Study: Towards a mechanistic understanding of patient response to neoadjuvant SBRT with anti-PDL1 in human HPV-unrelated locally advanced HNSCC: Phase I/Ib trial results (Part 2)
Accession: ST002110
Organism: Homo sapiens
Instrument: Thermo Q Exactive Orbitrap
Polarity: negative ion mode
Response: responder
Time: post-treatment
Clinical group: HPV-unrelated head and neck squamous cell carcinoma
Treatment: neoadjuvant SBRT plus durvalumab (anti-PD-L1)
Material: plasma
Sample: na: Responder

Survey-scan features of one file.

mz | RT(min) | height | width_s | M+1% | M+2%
158.035 | 4.09 | 1.4e4 | 16 | - | -
141.066 | 4.09 | 1.3e4 | 21 | - | -
194.939 | 4.09 | 1.3e4 | 16 | - | -
188.057 | 4.09 | 1.3e4 | 12 | - | -
188.939 | 4.09 | 1.3e4 | 8 | - | -
219.088 | 4.09 | 1.3e4 | 12 | - | -
129.044 | 4.09 | 1.3e4 | 23 | - | -
118.950 | 4.09 | 1.1e4 | 13 | - | -
178.962 | 4.09 | 1.1e4 | 11 | - | -
124.058 | 4.09 | 1.1e4 | 20 | - | -
313.065 | 4.09 | 9.8e3 | 7 | - | -
154.935 | 4.09 | 9.6e3 | 3 | - | -
465.970 | 4.09 | 9.4e3 | 4 | - | -
178.876 | 4.09 | 7.6e3 | 3 | - | -
163.061 | 4.09 | 1.1e5 | 13 | 8 | -
175.062 | 4.09 | 6.2e4 | 13 | - | -
190.954 | 4.09 | 4.6e4 | 8 | - | -
104.952 | 4.09 | 3.7e4 | 13 | - | -
92.927 | 4.09 | 3.3e4 | 12 | - | -
240.945 | 4.09 | 3.0e4 | 16 | - | -
369.982 | 4.09 | 2.8e4 | 16 | - | -
147.055 | 4.09 | 1.9e4 | 11 | - | -
214.073 | 4.09 | 1.7e4 | 12 | - | -
146.054 | 4.09 | 1.6e4 | 11 | - | -
228.089 | 4.09 | 1.4e4 | 16 | - | -
155.035 | 4.09 | 1.2e4 | 13 | - | -
163.966 | 4.09 | 1.2e4 | 11 | - | -
232.084 | 4.09 | 1.0e4 | 11 | - | -
186.929 | 4.09 | 9.6e3 | 5 | - | -
256.927 | 4.09 | 8.8e3 | 3 | - | -
207.945 | 4.09 | 8.2e3 | 7 | - | -
176.983 | 4.10 | 4.4e4 | 13 | - | -
146.035 | 4.10 | 4.3e4 | 18 | - | -
113.988 | 4.10 | 3.4e4 | 11 | - | -
187.062 | 4.10 | 3.3e4 | 13 | - | -
232.965 | 4.10 | 2.1e4 | 7 | - | -
216.088 | 4.10 | 1.9e4 | 12 | - | -
208.920 | 4.10 | 1.4e4 | 11 | - | -
204.970 | 4.10 | 1.4e4 | 8 | - | -
194.988 | 4.10 | 1.4e4 | 12 | - | -
